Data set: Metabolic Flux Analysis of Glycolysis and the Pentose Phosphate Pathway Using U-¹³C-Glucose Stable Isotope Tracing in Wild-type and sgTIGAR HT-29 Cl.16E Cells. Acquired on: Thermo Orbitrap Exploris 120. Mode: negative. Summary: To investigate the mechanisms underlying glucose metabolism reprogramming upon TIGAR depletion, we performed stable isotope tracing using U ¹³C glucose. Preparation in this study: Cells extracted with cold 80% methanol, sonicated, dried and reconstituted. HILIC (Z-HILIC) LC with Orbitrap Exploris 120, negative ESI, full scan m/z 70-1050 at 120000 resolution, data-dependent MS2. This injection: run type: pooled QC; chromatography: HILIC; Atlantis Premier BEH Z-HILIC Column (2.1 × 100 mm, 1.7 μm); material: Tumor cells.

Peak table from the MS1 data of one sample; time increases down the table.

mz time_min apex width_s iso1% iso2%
330.8794 5.71 7.8e5 4 - -
260.9391 5.71 7.0e5 4 - -
608.8361 5.71 4.8e5 4 - -
732.7222 5.71 2.7e5 3 - -
300.8662 5.71 2.7e5 3 - -
618.7856 5.71 2.3e5 3 - -
538.8191 5.71 2.0e5 4 - -
706.8130 5.71 4.2e5 3 - -
518.8450 5.71 2.6e5 4 - -
160.9296 5.72 4.1e5 3 - -
128.0353 5.72 2.9e5 5 - -
513.8225 5.72 2.7e5 4 - -
632.7820 5.72 2.7e5 4 - -
218.9327 5.72 2.5e5 3 - -
804.7897 5.72 4.1e5 3 - -
178.9602 5.72 3.5e5 8 - -
554.7790 5.72 2.6e5 4 - -
413.8706 5.72 2.5e5 3 - -
237.9023 5.72 2.4e5 4 - -
458.8098 5.72 2.3e5 4 - -
607.1618 5.72 2.3e5 3 - -
203.0821 5.73 5.7e5 4 - -
294.9277 5.73 2.0e5 4 - -
714.7428 5.73 1.9e5 2 - -
254.9133 5.73 1.3e6 3 - -
194.9004 5.73 1.2e6 4 - -
298.8583 5.73 4.7e5 4 - -
96.9648 5.73 2.9e5 4 - -
96.9759 5.73 2.8e5 1 - -
316.9097 5.73 2.1e5 4 - -
452.8017 5.73 2.0e5 1 - -
174.9469 5.74 1.2e6 5 - -
556.7867 5.74 4.9e5 4 - -
728.7954 5.74 4.1e5 5 - -
178.9727 5.74 3.8e5 8 - -
296.8695 5.74 3.0e5 3 - -
229.0830 5.74 2.6e5 1 - -
752.7403 5.74 2.2e5 3 - -
174.9884 5.74 2.1e5 10 - -
717.8033 5.74 2.1e5 2 - -
434.8642 5.74 1.8e6 7 - -
532.8410 5.74 1.4e6 7 - -
630.8182 5.74 8.2e5 6 - -
826.7715 5.74 3.4e5 2 - -
474.8127 5.74 3.4e5 4 - -
654.7640 5.74 3.4e5 4 - -
279.9492 5.74 2.6e5 5 - -
184.9856 5.74 2.2e5 2 - -
229.0119 5.75 1.6e6 4 - -
336.8874 5.75 1.6e6 8 - -
535.0372 5.75 1.2e6 2 13 -
152.9863 5.75 9.2e5 2 - -
176.9319 5.75 4.3e5 1 - -
326.9888 5.75 2.7e5 3 - -
676.7451 5.75 2.1e5 2 - -
631.7987 5.75 1.9e5 2 - -
679.8053 5.75 2.8e5 1 - -
532.8288 5.75 2.6e5 7 - -
198.8932 5.76 6.8e5 6 - -
318.8768 5.76 6.7e5 8 - -
581.8297 5.76 2.0e5 2 - -
750.7776 5.76 3.8e5 5 - -
450.8381 5.76 3.2e5 7 - -
848.7546 5.76 2.5e5 5 - -
509.9875 5.76 2.4e5 2 - -
322.0445 5.76 9.7e5 2 - -
711.1170 5.76 5.5e5 2 - -
141.0169 5.77 1.4e6 1 - -
168.9892 5.77 6.1e5 21 - -
733.0990 5.77 5.2e5 2 29 -
831.0757 5.77 4.3e5 2 - -
635.1220 5.77 2.9e5 2 - -
548.8152 5.77 2.4e5 5 - -
779.9354 5.77 2.2e5 1 - -
166.9751 5.77 6.2e5 3 - -
370.0544 5.77 3.7e5 2 - -
674.7826 5.77 2.5e5 3 - -
652.8005 5.78 6.7e5 4 - -
554.8229 5.78 6.6e5 6 - -
195.9921 5.78 3.4e5 2 - -
434.8517 5.78 3.2e5 6 - -
456.8462 5.78 6.0e5 4 - -
576.8050 5.78 2.6e5 3 - -
133.0143 5.79 1.8e6 1 - -
194.9005 5.79 1.3e6 3 - -
115.0037 5.79 4.6e5 1 - -
176.8899 5.79 2.4e5 7 - -
772.7598 5.79 2.2e5 3 - -
198.8932 5.79 7.7e5 2 - -
296.9825 5.79 5.7e5 3 - -
179.8844 5.79 4.7e5 5 - -
265.1479 5.79 4.5e5 7 - -
296.8201 5.79 4.4e5 2 23 -
134.8947 5.79 2.4e5 2 - -
804.9663 5.80 5.9e5 2 - -
782.9852 5.80 5.5e5 2 - -
902.9425 5.80 3.4e5 1 - -
116.9285 5.80 2.7e5 4 - -
700.9807 5.80 2.3e5 2 - -
924.9246 5.80 2.1e5 2 - -
115.0037 5.81 1.5e6 1 - -
706.9886 5.81 8.8e5 2 16 -
323.0286 5.81 8.0e5 2 - -
563.0319 5.81 5.1e5 2 - -
202.9690 5.81 3.9e5 3 - -
114.0561 5.81 3.5e5 22 - -
643.9579 5.81 2.6e5 2 - -
216.9846 5.81 2.2e5 4 - -
241.0119 5.81 1.6e6 3 9 -
664.9733 5.81 6.2e5 1 24 -
545.9811 5.81 5.5e5 2 - -
427.9642 5.81 4.9e5 2 - -
141.2631 5.81 3.1e5 2 - -
203.0231 5.81 2.8e5 6 - -
547.9231 5.81 2.7e5 1 - -
202.0788 5.81 1.4e6 4 - -
798.0656 5.81 9.9e5 1 26 -
112.9856 5.81 3.6e5 11 - -
116.0717 5.81 2.8e5 22 - -
449.9462 5.81 2.0e5 2 - -
508.0126 5.82 6.5e5 2 25 16
659.0397 5.82 5.7e5 2 15 -
448.0042 5.82 5.5e5 2 - -
535.0375 5.82 4.7e5 2 21 -
639.0002 5.82 4.6e5 1 - -
566.1227 5.82 3.2e5 4 - -
120.9809 5.82 1.5e6 1 - -
150.9707 5.82 9.4e5 2 - -
541.0232 5.82 6.3e5 3 - -
637.0578 5.82 6.2e5 2 - -
730.0771 5.83 8.1e5 2 - -
755.0747 5.83 4.3e5 3 - -
850.0360 5.83 3.1e5 3 24 -
102.9703 5.83 2.1e5 2 - -
843.1358 5.83 1.6e6 2 22 -
232.0105 5.83 1.5e6 3 5 -
519.0413 5.83 1.3e6 2 9 5
158.9254 5.83 1.2e6 2 - -
112.0516 5.83 9.8e5 2 - -
308.0055 5.83 8.7e5 3 - -
941.1123 5.83 4.8e5 2 33 -
200.9471 5.83 3.8e5 1 - -
80.9633 5.83 3.4e5 2 - -
271.9843 5.83 2.9e5 2 - -
848.0935 5.83 2.5e5 2 - -
274.0086 5.83 2.1e5 2 - -
501.0308 5.84 9.6e5 2 - -
195.9921 5.84 9.6e5 4 - -
865.1181 5.84 9.5e5 2 22 -
71.0139 5.84 8.1e5 4 - -
311.9768 5.84 7.0e5 2 - -
752.0597 5.84 7.0e5 3 17 -
377.0336 5.84 5.6e5 3 - -
963.0947 5.84 5.5e5 2 23 -
87.0087 5.84 4.1e5 7 - -
165.0405 5.84 3.2e5 4 - -
523.0123 5.84 2.8e5 2 - -
403.0538 5.84 2.7e5 2 - -
409.9538 5.84 2.6e5 3 - -
614.0892 5.84 2.3e5 2 - -
952.1038 5.84 2.1e5 1 - -
158.9391 5.84 2.0e5 1 - -
654.0823 5.84 1.2e6 2 16 -
443.0463 5.84 9.5e5 2 10 -
470.0582 5.84 3.2e5 2 - -
887.1002 5.84 2.4e5 2 - -
387.9717 5.84 2.1e5 2 - -
322.0447 5.84 2.0e5 2 - -
134.0472 5.85 3.9e5 7 - -
405.9823 5.85 2.7e5 3 - -
676.0644 5.85 2.2e5 3 - -
985.0764 5.85 2.1e5 2 - -
175.0248 5.85 2.1e5 5 - -
356.9993 5.85 3.3e5 2 - -
329.9875 5.85 6.8e5 4 - -
424.0491 5.85 6.2e5 3 15 -
351.9693 5.85 4.6e5 2 - -
660.9824 5.85 3.6e5 1 - -
774.0416 5.85 3.3e5 3 - -
563.0052 5.85 3.0e5 2 - -
872.0184 5.85 2.3e5 2 - -
194.9465 5.86 1.2e6 3 - -
358.9477 5.86 8.2e5 2 12 -
497.1018 5.86 3.9e5 2 22 -
427.9642 5.86 3.1e5 2 - -
471.9282 5.86 2.0e5 2 - -
547.9232 5.86 3.0e5 2 - -
240.0184 5.86 2.5e5 2 - -
449.9463 5.86 1.9e5 2 - -
270.0290 5.87 1.2e6 2 8 5
318.8768 5.87 4.9e5 4 - -
569.9051 5.87 1.9e5 2 - -
219.0623 5.87 6.9e5 2 8 -
216.9285 5.87 4.4e5 7 - -
545.9810 5.87 2.5e5 4 - -
89.0244 5.88 7.0e5 2 - -
88.0404 5.88 6.3e5 3 - -
233.0779 5.88 2.8e5 2 - -
176.9360 5.88 8.1e5 2 - -
256.0133 5.89 7.8e5 2 6 6
